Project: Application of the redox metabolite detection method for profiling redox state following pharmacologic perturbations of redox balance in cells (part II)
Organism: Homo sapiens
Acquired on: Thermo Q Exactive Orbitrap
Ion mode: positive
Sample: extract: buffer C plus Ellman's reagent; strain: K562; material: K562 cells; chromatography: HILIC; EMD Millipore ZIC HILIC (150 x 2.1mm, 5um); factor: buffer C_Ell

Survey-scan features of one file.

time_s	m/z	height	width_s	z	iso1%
493	395.132	2.1e5	11	-	-
493	276.143	1.8e5	11	-	-
493	565.054	1.7e5	11	-	-
493	444.244	1.0e5	11	-	-
493	523.053	8.7e4	9	-	-
493	285.200	7.6e4	20	-	-
493	419.137	6.3e4	9	-	-
493	684.200	6.2e4	9	-	-
493	334.139	6.1e4	9	-	-
493	300.201	5.4e4	11	-	-
495	259.092	8.1e5	13	1	9
495	260.123	2.3e5	17	-	-
495	976.966	1.3e5	13	-	-
495	256.092	1.3e5	15	-	-
495	365.050	1.1e5	9	-	-
495	324.015	8.5e4	15	-	-
495	464.372	8.3e4	24	-	-
495	378.942	8.1e4	13	-	-
495	762.588	8.0e4	9	-	-
495	172.060	7.1e4	9	-	-
495	447.346	6.7e4	17	-	-
497	229.957	7.1e5	19	-	-
497	90.055	5.4e5	15	-	-
497	120.011	4.0e5	15	-	-
497	319.020	3.8e5	19	-	-
497	70.776	2.0e5	15	-	-
497	165.995	1.6e5	15	-	-
497	322.997	1.6e5	15	-	-
497	185.967	1.2e5	13	-	-
497	158.096	1.2e5	63	-	-
497	319.155	1.2e5	11	-	-
497	332.075	1.2e5	13	-	-
497	139.975	1.1e5	11	-	-
497	396.136	9.8e4	11	-	-
497	370.069	8.3e4	17	-	-
497	434.333	6.4e4	13	-	-
497	193.143	5.6e4	9	-	-
500	272.999	7.9e5	17	-	-
500	262.128	5.2e5	11	-	-
500	211.947	4.1e5	17	-	-
500	641.010	3.4e5	13	-	-
500	70.777	3.4e5	15	-	-
500	260.160	3.3e5	13	-	-
500	301.978	1.5e5	13	-	-
500	183.964	1.3e5	15	-	-
500	325.007	1.2e5	15	-	-
500	256.064	1.1e5	15	-	-
500	79.750	1.0e5	15	-	-
500	345.187	9.2e4	9	-	-
500	178.122	7.6e4	26	-	-
500	150.112	5.9e4	13	-	-
502	264.107	4.6e5	13	-	-
502	227.102	3.7e5	26	-	-
502	552.075	3.1e5	19	-	-
502	147.076	3.0e5	26	-	-
502	106.086	2.5e5	17	-	-
502	235.092	2.4e5	13	-	-
502	344.993	2.3e5	19	-	-
502	255.072	2.2e5	19	-	-
502	428.122	1.7e5	15	-	-
502	189.087	1.5e5	24	-	-
502	294.054	1.5e5	76	-	-
502	391.127	1.4e5	19	-	-
502	212.083	1.2e5	26	-	-
502	330.128	1.2e5	15	-	-
502	391.218	1.2e5	9	-	-
502	696.937	1.1e5	9	-	-
502	122.027	1.0e5	11	-	-
502	978.964	7.9e4	11	-	-
504	339.263	7.1e5	69	-	-
504	241.129	5.7e5	21	-	-
504	474.255	3.1e5	13	-	-
504	245.112	2.5e5	26	-	-
504	702.947	2.4e5	26	1	39
504	210.088	2.1e5	13	-	-
504	510.047	2.0e5	9	-	-
504	252.143	2.0e5	15	-	-
504	221.042	1.8e5	22	-	-
504	129.066	1.8e5	15	-	-
504	397.977	1.3e5	17	-	-
504	220.117	8.8e4	11	-	-
504	160.042	8.1e4	9	-	-
506	286.139	7.5e5	21	-	-
506	322.106	7.2e5	13	-	-
506	284.196	6.1e5	39	1	18
506	256.138	3.0e5	9	-	-
506	383.398	2.9e5	13	-	-
506	192.086	2.8e5	15	-	-
506	265.102	2.6e5	17	-	-
506	236.112	2.4e5	13	-	-
506	177.095	2.1e5	19	-	-
506	260.171	1.9e5	11	-	-
506	244.190	1.8e5	78	-	-
506	248.112	1.6e5	9	-	-
506	247.092	1.5e5	11	-	-
506	172.060	1.3e5	11	-	-
506	308.120	1.1e5	9	-	-
506	234.108	9.6e4	11	-	-
508	165.075	9.7e5	13	-	-
508	253.102	8.7e5	15	-	-
508	129.054	8.6e5	13	-	-
508	362.968	8.2e5	17	-	-
508	233.063	7.3e5	17	-	-
508	255.118	6.9e5	13	-	-
508	563.110	5.6e5	15	-	-
508	147.065	5.2e5	13	-	-
508	238.091	4.8e5	13	-	-
508	192.065	4.7e5	11	-	-
508	286.149	3.3e5	11	-	-
508	210.097	3.1e5	13	-	-
508	625.737	3.1e5	34	-	-
508	200.112	2.9e5	11	-	-
508	111.044	2.9e5	11	-	-
508	226.180	2.8e5	60	-	-
508	349.099	2.5e5	13	-	-
508	202.034	2.3e5	11	-	-
508	294.117	2.2e5	13	-	-
508	181.033	2.1e5	9	-	-
508	228.107	1.9e5	13	-	-
508	382.000	1.7e5	17	-	-
508	330.058	1.6e5	9	-	-
508	234.184	1.4e5	21	-	-
508	521.012	1.2e5	21	-	-
508	787.600	1.2e5	26	-	-
508	226.107	1.1e5	9	-	-
510	178.071	9.4e5	15	-	-
510	191.102	9.3e5	13	-	-
510	147.028	6.7e5	9	-	-
510	194.084	6.7e5	19	-	-
510	144.029	6.0e5	13	-	-
510	219.097	5.8e5	15	-	-
510	111.007	5.8e5	11	-	-
510	351.157	5.6e5	13	-	-
510	223.081	4.5e5	9	-	-
510	337.160	4.5e5	13	-	-
510	299.134	4.1e5	13	-	-
510	513.125	3.9e5	9	-	-
510	159.051	3.8e5	11	-	-
510	191.066	3.6e5	13	-	-
510	257.066	3.2e5	11	-	-
510	203.065	3.1e5	11	-	-
510	167.034	3.1e5	9	-	-
510	233.026	3.0e5	11	-	-
510	196.081	2.4e5	9	-	-
510	160.060	2.4e5	13	-	-
510	161.096	2.4e5	76	-	-
510	128.070	2.3e5	17	-	-
510	346.123	2.3e5	15	-	-
510	213.094	2.3e5	11	-	-
510	139.050	2.2e5	21	-	-
510	215.016	2.2e5	13	-	-
510	187.060	2.1e5	9	-	-
510	128.034	2.0e5	11	-	-
510	275.134	1.9e5	17	-	-
510	186.076	1.7e5	11	-	-
510	244.117	1.5e5	17	-	-
510	313.143	1.4e5	50	-	-
510	100.112	1.3e5	15	-	-
510	298.096	1.2e5	32	-	-
510	100.039	1.1e5	11	-	-
510	222.097	1.0e5	11	-	-
512	179.040	1.1e6	13	-	-
512	209.076	9.7e5	15	-	-
512	499.056	9.2e5	11	-	-
512	448.050	9.2e5	13	-	-
512	109.028	8.9e5	9	-	-
512	719.056	8.6e5	13	-	-
512	283.049	7.4e5	13	-	-
512	287.043	7.0e5	11	-	-
512	264.053	6.5e5	11	-	-
512	148.060	6.3e5	15	-	-
512	497.059	6.3e5	13	-	-
512	501.053	6.1e5	13	-	-
512	386.145	5.9e5	13	-	-
512	231.097	5.8e5	19	-	-
512	391.052	5.7e5	11	-	-
512	707.073	4.6e5	11	-	-
512	442.058	4.6e5	13	-	-
512	503.050	3.5e5	9	-	-
512	181.037	3.4e5	11	-	-
512	395.046	3.3e5	11	-	-
512	360.139	3.3e5	13	-	-
512	450.047	3.1e5	13	-	-
512	212.086	3.0e5	9	-	-
512	99.044	2.8e5	11	-	-
512	721.052	2.7e5	9	-	-
512	228.071	2.6e5	9	-	-
512	344.040	2.6e5	11	-	-
512	389.055	2.4e5	11	-	-
512	115.039	2.4e5	9	-	-
512	414.005	2.3e5	11	-	-
512	289.040	2.3e5	9	-	-
512	173.055	2.0e5	13	-	-
512	87.044	1.8e5	11	-	-
512	337.030	1.7e5	9	-	-
512	174.076	1.6e5	9	-	-
512	385.149	1.6e5	9	-	-
512	384.950	1.4e5	9	-	-
515	230.095	1.0e6	15	-	-
515	219.026	9.2e5	11	-	-
